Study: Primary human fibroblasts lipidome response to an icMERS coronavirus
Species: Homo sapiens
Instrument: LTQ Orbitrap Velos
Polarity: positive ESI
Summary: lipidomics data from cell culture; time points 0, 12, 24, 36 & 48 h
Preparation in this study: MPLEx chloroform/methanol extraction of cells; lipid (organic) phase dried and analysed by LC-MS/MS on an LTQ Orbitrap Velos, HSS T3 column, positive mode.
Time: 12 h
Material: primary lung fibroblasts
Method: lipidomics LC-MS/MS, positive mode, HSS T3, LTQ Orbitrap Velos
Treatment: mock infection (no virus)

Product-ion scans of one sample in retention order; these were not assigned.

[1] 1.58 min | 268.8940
[111.075,275]
[128.843,1130]
[148.983,495]
[151.108,1331]
[165.090,382]
[171.011,445]
[186.971,1240]
[193.179,358]
[209.100,3059]
[223.257,924]
[232.221,312]
[233.236,4849]
[234.171,1058]
[241.145,597]
[251.230,10000]
[252.294,2634]

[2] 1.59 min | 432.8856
[141.085,546]
[148.936,354]
[209.013,282]
[210.915,1081]
[236.207,318]
[262.950,277]
[270.218,218]
[287.047,557]
[290.268,471]
[293.242,591]
[302.307,192]
[307.093,970]
[320.922,10000]
[323.023,3364]
[330.866,577]
[342.205,291]
[343.173,357]
[344.995,665]
[350.964,3286]
[370.113,148]
[373.053,2996]
[373.842,247]
[375.204,867]
[385.278,1030]
[387.277,469]
[389.151,2712]
[396.675,188]
[414.842,2744]
[415.455,3420]
[416.398,2778]

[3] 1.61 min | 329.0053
[80.929,137]
[99.053,112]
[125.077,288]
[128.922,405]
[175.006,1952]
[177.197,237]
[189.096,482]
[196.980,166]
[203.236,266]
[209.104,111]
[217.003,193]
[227.212,434]
[243.172,226]
[244.929,525]
[250.204,397]
[251.099,4265]
[252.984,10000]
[253.821,455]
[255.258,718]
[259.113,151]
[268.098,565]
[269.026,378]
[273.113,354]
[283.110,163]
[285.331,292]
[287.149,183]
[287.929,257]
[299.314,349]
[303.066,554]
[310.227,696]
[311.200,1527]

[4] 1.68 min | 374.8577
[144.856,1554]
[197.223,514]
[226.137,581]
[251.123,1140]
[255.259,2289]
[284.008,1460]
[290.082,797]
[293.282,817]
[302.271,1026]
[311.334,1401]
[314.907,2861]
[317.361,1729]
[329.338,1423]
[341.269,620]
[347.082,1316]
[356.884,10000]
[359.141,1635]

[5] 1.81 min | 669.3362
[151.191,1224]
[277.277,534]
[295.307,10000]
[340.139,720]
[407.176,1100]
[415.254,1550]
[443.756,872]
[462.412,623]
[489.799,2991]
[513.273,729]
[515.012,1177]
[568.228,1698]
[583.976,2512]
[625.878,1153]
[639.610,2837]
[642.942,1210]
[645.244,729]
[648.032,3196]
[651.709,676]
[652.677,6479]

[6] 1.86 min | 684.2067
[206.991,638]
[221.059,218]
[238.843,301]
[281.303,163]
[341.097,1185]
[355.084,2915]
[359.191,764]
[429.094,10000]
[488.685,224]
[522.948,165]
[548.248,372]
[563.612,170]
[604.294,330]
[608.612,579]
[622.308,396]
[639.976,645]
[641.334,375]
[648.966,162]
[651.074,428]
[666.390,521]
[670.211,358]
[675.814,595]

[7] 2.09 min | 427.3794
[111.028,1385]
[129.062,1790]
[136.983,151]
[185.101,1359]
[191.022,229]
[203.134,503]
[209.158,457]
[251.258,223]
[269.179,10000]
[283.296,193]
[287.317,1777]
[297.285,148]
[315.285,2153]
[318.278,111]
[325.242,246]
[329.015,325]
[337.996,133]
[339.316,158]
[341.952,243]
[342.888,620]
[345.080,245]
[353.173,147]
[367.168,226]
[368.938,169]
[383.143,151]
[384.186,263]
[387.040,143]
[390.963,475]
[407.937,269]
[409.254,402]
[410.210,640]

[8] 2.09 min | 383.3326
[157.169,1476]
[163.138,2147]
[209.131,2175]
[229.184,1317]
[243.265,1147]
[255.268,1261]
[265.172,494]
[282.967,823]
[285.272,521]
[286.226,1445]
[286.963,363]
[309.025,373]
[311.264,1320]
[319.333,1398]
[320.878,591]
[322.125,961]
[322.834,4609]
[323.928,1187]
[324.991,943]
[327.230,4014]
[328.073,609]
[333.370,2112]
[338.303,3447]
[339.096,3188]
[341.959,2026]
[357.923,1548]
[359.927,1506]
[365.092,10000]
[365.891,3074]
[367.166,1782]

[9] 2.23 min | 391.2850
[113.108,2856]
[148.900,8984]
[166.917,2949]
[169.111,112]
[261.232,936]
[277.692,191]
[279.094,10000]
[287.796,124]
[292.844,146]
[305.967,173]
[306.862,157]
[328.911,153]
[331.279,240]
[333.081,185]
[345.297,119]
[347.943,339]
[364.715,128]
[373.023,211]
[383.163,160]

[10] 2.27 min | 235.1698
[129.007,3484]
[137.139,490]
[147.115,1549]
[158.985,679]
[179.145,5352]
[203.082,1063]
[217.237,10000]

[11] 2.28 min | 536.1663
[128.954,1074]
[129.901,651]
[147.066,909]
[147.960,548]
[149.045,5312]
[202.165,718]
[214.969,652]
[221.086,1324]
[223.064,898]
[232.010,731]
[254.877,673]
[255.945,575]
[256.125,602]
[281.051,9111]
[294.918,670]
[299.062,10000]
[313.296,731]
[326.965,1124]
[344.976,1814]
[359.027,1294]
[415.037,6328]
[425.346,567]
[433.688,679]
[485.670,648]

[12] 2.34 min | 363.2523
[89.088,891]
[97.064,682]
[123.108,607]
[149.136,3247]
[222.173,595]
[243.215,486]
[247.177,5435]
[249.262,499]
[253.260,1897]
[266.090,423]
[275.868,589]
[280.920,630]
[303.018,2434]
[305.172,457]
[306.092,345]
[317.951,3369]
[319.134,1519]
[319.876,692]
[326.946,382]
[333.946,758]
[336.839,461]
[339.900,843]
[343.886,865]
[345.094,10000]
[346.353,2668]

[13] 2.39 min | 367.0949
[136.956,128]
[150.184,186]
[163.123,118]
[165.182,299]
[185.008,199]
[226.839,237]
[235.183,251]
[267.090,122]
[269.097,203]
[278.988,326]
[281.929,288]
[291.110,191]
[297.179,269]
[299.896,407]
[306.955,276]
[308.183,805]
[309.025,10000]
[310.075,208]
[322.697,796]
[323.327,201]
[330.880,196]
[337.036,332]
[340.170,4280]
[341.014,134]
[345.083,191]
[348.341,157]
[349.222,1843]

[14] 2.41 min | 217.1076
[123.107,210]
[130.018,395]
[139.988,435]
[155.138,5020]
[158.022,1736]
[158.836,1252]
[173.079,5156]
[173.984,292]
[183.122,352]
[199.179,10000]

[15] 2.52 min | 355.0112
[103.044,596]
[184.926,1187]
[198.076,735]
[198.870,1332]
[208.809,685]
[229.257,1162]
[240.180,356]
[254.984,709]
[256.881,421]
[259.201,596]
[266.983,1866]
[276.037,638]
[284.903,1304]
[293.094,1400]
[295.092,5127]
[295.827,654]
[309.293,5522]
[311.168,1610]
[337.029,10000]
[338.030,698]
[339.176,2544]

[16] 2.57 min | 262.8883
[123.082,734]
[132.171,373]
[143.153,928]
[164.976,10000]
[183.047,1918]
[195.197,1035]
[203.137,570]
[217.217,1027]
[221.274,297]
[221.937,474]
[230.981,303]
[234.174,529]
[245.137,8311]
[246.054,1614]

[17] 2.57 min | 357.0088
[177.080,1317]
[188.017,732]
[203.022,1201]
[227.090,988]
[257.243,2028]
[258.987,872]
[268.077,1371]
[271.858,715]
[275.002,2035]
[276.907,451]
[296.858,6812]
[299.102,1599]
[310.992,4084]
[325.115,2571]
[329.872,1071]
[331.035,2180]
[339.251,10000]
[340.168,6929]
[347.679,1665]

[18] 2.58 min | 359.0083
[123.145,823]
[180.850,1166]
[196.867,1107]
[201.092,693]
[213.088,828]
[227.095,822]
[239.075,1417]
[240.873,567]
[261.251,1059]
[266.170,2003]
[273.299,2578]
[277.121,1960]
[279.016,2159]
[296.178,889]
[297.157,1765]
[299.014,3127]
[315.201,2927]
[339.378,1462]
[341.278,10000]

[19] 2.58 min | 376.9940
[198.217,678]
[234.137,343]
[246.951,903]
[256.997,1943]
[258.163,1406]
[261.244,533]
[279.017,5615]
[289.224,470]
[294.260,2169]
[296.008,1359]
[297.220,3818]
[314.360,1381]
[315.008,950]
[316.949,5439]
[319.292,1771]
[331.091,7769]
[334.112,1744]
[341.392,1002]
[349.198,1010]
[358.678,10000]
[359.368,3369]
[360.256,1322]
[363.192,1594]

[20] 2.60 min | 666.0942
[267.157,380]
[317.201,525]
[386.109,168]
[505.809,207]
[518.541,524]
[523.217,318]
[526.443,172]
[547.125,205]
[548.106,370]
[566.430,160]
[567.916,318]
[575.882,255]
[602.857,370]
[604.499,261]
[608.383,480]
[609.594,2742]
[610.619,414]
[613.161,908]
[620.973,435]
[630.057,331]
[631.208,10000]
[634.486,126]
[647.941,192]
[649.374,5747]
[650.445,546]
[651.395,193]

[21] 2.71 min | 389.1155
[216.954,1522]
[230.010,999]
[257.072,154]
[271.181,104]
[311.121,10000]
[312.058,199]
[315.138,216]
[326.246,108]
[329.285,105]
[343.335,217]
[344.163,285]
[345.188,499]
[353.238,138]
[361.316,108]
[371.323,838]
[372.247,1331]

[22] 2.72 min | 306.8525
[91.055,449]
[95.953,398]
[108.966,428]
[114.039,491]
[116.857,383]
[123.902,446]
[141.836,395]
[149.024,612]
[150.050,391]
[172.042,808]
[174.039,659]
[187.076,471]
[189.069,10000]
[251.047,4267]
[261.105,804]
[263.127,483]
[289.099,666]

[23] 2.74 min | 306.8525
[57.066,199]
[103.955,308]
[132.025,1000]
[141.134,467]
[149.041,2820]
[153.084,1160]
[153.942,201]
[167.016,606]
[169.174,171]
[170.011,807]
[172.047,3132]
[179.087,509]
[185.084,301]
[187.140,1198]
[189.114,1681]
[190.048,324]
[195.074,574]
[198.143,587]
[208.976,434]
[213.754,274]
[219.104,219]
[228.101,219]
[243.265,1497]
[244.120,652]
[245.221,609]
[247.185,1046]
[249.252,511]
[251.101,2954]
[261.163,2620]
[262.274,851]
[263.171,1801]
[265.095,242]
[271.322,1124]
[277.069,687]
[279.265,1938]
[289.267,10000]

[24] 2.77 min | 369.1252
[91.054,392]
[114.037,320]
[115.040,143]
[116.033,619]
[116.070,977]
[117.074,141]
[158.045,156]
[160.043,3789]
[161.047,2090]
[162.039,10000]
[174.039,176]
[176.071,851]
[177.075,226]
[200.037,214]
[201.041,163]
[202.033,554]
[203.082,613]
[204.027,139]
[204.085,139]
[208.097,848]
[217.064,1272]
[218.068,1324]
[219.059,4382]
[219.079,357]
[220.043,492]
[221.046,545]
[222.038,1609]
[232.065,155]
[233.067,187]
[234.058,616]
[235.062,178]
[236.053,765]
[319.092,457]
[336.110,396]
[337.104,2668]
[369.130,410]

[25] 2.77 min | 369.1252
[113.940,145]
[115.971,338]
[159.952,2739]
[160.952,1956]
[161.941,10000]
[208.011,1720]
[208.988,407]
[210.025,518]
[233.067,138]
[233.998,533]
[323.182,117]
[336.144,156]
[337.087,2169]
[351.202,155]

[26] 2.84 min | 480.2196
[123.037,271]
[169.006,179]
[215.109,145]
[218.040,1342]
[253.161,366]
[262.306,1558]
[263.082,10000]
[268.188,215]
[271.151,172]
[283.185,147]
[350.283,482]
[367.233,178]
[373.003,252]
[379.222,183]
[389.385,151]
[391.004,228]
[394.209,145]
[399.293,233]
[401.261,152]
[417.220,1071]
[422.291,179]
[423.952,164]
[425.274,221]
[430.407,148]
[431.663,486]
[434.509,3557]
[435.177,9150]
[445.442,195]
[448.269,261]
[452.249,149]
[453.433,212]
[457.781,204]
[461.376,146]
[462.314,1425]
[463.229,445]
[472.436,232]

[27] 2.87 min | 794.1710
[91.013,671]
[106.854,717]
[107.092,581]
[125.867,505]
[125.871,504]
[146.126,658]
[148.923,576]
[151.137,632]
[184.074,1259]
[241.017,2128]
[269.011,7515]
[277.005,1351]
[278.009,887]
[288.147,722]
[310.038,3418]
[322.001,1132]
[350.068,1143]
[354.027,6509]
[355.034,7529]
[408.310,658]
[428.049,760]
[429.055,10000]
[456.781,622]
[528.646,765]

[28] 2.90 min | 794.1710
[183.966,152]
[191.120,152]
[240.103,154]
[288.193,464]
[350.075,2465]
[377.257,138]
[425.039,190]
[428.124,1261]
[429.091,10000]
[499.194,146]
[503.088,349]
[514.068,158]
[531.264,159]
[543.545,171]
[544.166,389]
[550.654,149]
[568.431,148]
[588.015,2134]
[602.214,148]
[625.281,537]
[638.378,135]
[642.236,208]
[646.209,437]
[669.404,210]
[675.623,192]
[679.200,203]
[714.023,179]
[716.160,2703]
[717.423,427]
[718.490,632]
[720.143,7627]
[721.142,207]
[725.183,238]
[749.561,975]
[776.543,403]
[777.509,509]

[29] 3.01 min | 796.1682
[184.067,605]
[341.308,1160]
[350.219,1147]
[351.021,615]
[352.072,3245]
[354.888,639]
[410.257,1006]
[430.231,2683]
[431.133,9229]
[476.555,630]
[488.427,828]
[495.418,882]
[524.638,709]
[546.352,1342]
[589.506,951]
[590.214,2249]
[602.633,865]
[611.776,2073]
[615.753,2245]
[644.468,674]
[647.660,1526]
[665.523,692]
[687.516,831]
[715.668,2208]
[718.142,1451]
[719.416,817]
[720.533,906]
[722.325,10000]
[733.452,800]
[750.612,2145]
[751.672,8931]
[761.593,4148]
[763.289,2439]
[777.671,1168]
[778.570,2896]
[779.669,5483]

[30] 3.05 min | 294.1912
[71.078,145]
[95.051,295]
[99.077,522]
[100.991,3457]
[111.111,262]
[113.127,529]
[121.008,1360]
[122.995,3782]
[130.979,922]
[132.119,148]
[136.944,155]
[143.051,229]
[144.859,253]
[164.099,154]
[181.010,3862]
[182.031,173]
[193.110,197]
[194.027,119]
[199.161,217]
[202.115,111]
[210.046,191]
[220.094,3210]
[220.971,176]
[231.058,9453]
[234.149,145]
[236.171,332]
[238.098,125]
[240.212,147]
[249.168,624]
[253.177,252]
[257.783,152]
[259.317,493]
[262.186,123]
[266.123,349]
[276.135,10000]
[277.279,1110]
